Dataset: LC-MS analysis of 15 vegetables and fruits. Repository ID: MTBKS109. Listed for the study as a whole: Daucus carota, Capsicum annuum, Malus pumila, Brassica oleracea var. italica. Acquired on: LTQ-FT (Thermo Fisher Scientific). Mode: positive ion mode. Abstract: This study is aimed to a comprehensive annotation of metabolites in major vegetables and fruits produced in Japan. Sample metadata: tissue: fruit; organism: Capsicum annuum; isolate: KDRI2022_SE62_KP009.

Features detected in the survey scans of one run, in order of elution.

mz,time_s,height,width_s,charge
805.327,3394,5.4e5,18,1
463.269,3394,3.2e5,18,1
445.258,3394,2.4e5,18,1
609.327,3397,8.1e5,20,1
641.155,3397,5.4e5,18,1
856.258,3397,3.6e5,15,-
591.316,3397,3.6e5,23,1
803.209,3397,2.9e5,20,1
623.144,3397,2.8e5,15,1
1205.683,3397,2.3e5,25,1
755.384,3400,3.4e5,48,1
593.331,3405,1.8e6,17,1
447.274,3405,6.8e5,17,1
429.263,3405,3.5e5,24,1
879.562,3405,3.2e5,24,1
881.576,3405,2.3e5,24,1
739.389,3407,6.1e5,15,1
1043.628,3407,6.0e5,17,1
1025.619,3407,4.5e5,17,1
1189.687,3407,4.4e5,17,1
411.113,3407,3.8e5,21,1
1003.436,3407,2.2e5,15,1
593.331,3431,2.2e6,18,1
739.389,3431,8.8e5,18,1
431.279,3431,6.1e5,15,1
1189.689,3431,6.0e5,15,1
1027.633,3431,2.4e5,18,1
577.337,3431,1.8e5,18,1
659.166,3431,1.7e5,20,1
863.566,3431,1.7e5,28,1
841.383,3434,1.8e5,20,1
912.366,3437,1.1e6,18,1
456.686,3437,2.3e5,18,2
603.264,3437,1.7e5,18,1
847.402,3451,3.4e6,17,1
418.207,3451,4.8e5,20,1
977.394,3466,2.0e5,19,2
447.273,3469,4.6e5,17,1
429.263,3469,4.2e5,14,1
446.150,3469,3.0e5,21,1
839.365,3469,2.5e5,14,1
985.426,3469,2.4e5,14,1
1003.434,3469,2.3e5,14,1
1026.623,3469,1.8e5,17,-
575.321,3469,1.8e5,17,1
857.370,3469,1.7e5,12,1
603.264,3478,9.0e5,14,1
457.207,3478,4.6e5,14,1
1053.566,3478,2.1e5,14,1
603.264,3515,2.5e5,14,1
457.206,3517,2.8e5,14,1
856.257,3527,1.9e5,85,-
431.279,3553,5.6e5,16,1
1027.633,3553,3.5e5,16,1
881.577,3553,2.1e5,18,1
577.337,3553,2.0e5,16,1
1009.624,3553,1.9e5,16,1
863.566,3553,1.7e5,16,1
593.331,3555,5.0e5,17,1
1043.630,3559,2.3e5,18,1
1025.619,3559,2.0e5,20,1
431.279,3582,1.2e6,16,1
1027.634,3582,7.1e5,16,1
881.577,3582,4.2e5,16,1
577.337,3582,4.0e5,16,1
1009.624,3582,3.5e5,16,1
863.566,3582,3.2e5,16,1
987.442,3582,2.9e5,16,1
446.150,3582,2.5e5,23,1
841.384,3582,2.4e5,16,1
969.397,3582,2.0e5,16,2
411.113,3582,2.0e5,23,1
787.317,3594,8.2e5,17,1
609.326,3652,2.0e5,18,1
431.279,3679,1.3e6,18,1
1027.634,3679,6.4e5,18,1
577.337,3679,4.8e5,18,1
987.443,3679,4.4e5,18,1
841.385,3679,3.6e5,18,1
881.577,3679,3.1e5,18,1
446.150,3679,2.8e5,18,1
411.113,3679,2.2e5,18,1
701.514,3679,2.2e5,18,1
969.400,3679,2.1e5,20,2
1005.453,3679,2.1e5,18,1
679.332,3679,1.9e5,18,1
659.166,3679,1.8e5,18,-
641.155,3679,1.6e5,20,1
693.311,3704,2.1e5,16,1
302.175,3722,3.5e5,29,1
748.373,3765,3.7e5,16,1
989.438,3801,2.2e5,20,1
743.421,3807,2.9e5,17,1
743.420,3836,5.3e5,18,1
778.457,3836,2.6e5,18,1
316.284,3897,2.2e6,19,1
318.300,4026,2.4e6,18,1
583.254,4129,1.8e5,24,1
583.254,4279,4.0e5,24,1
677.373,4322,8.3e5,21,1
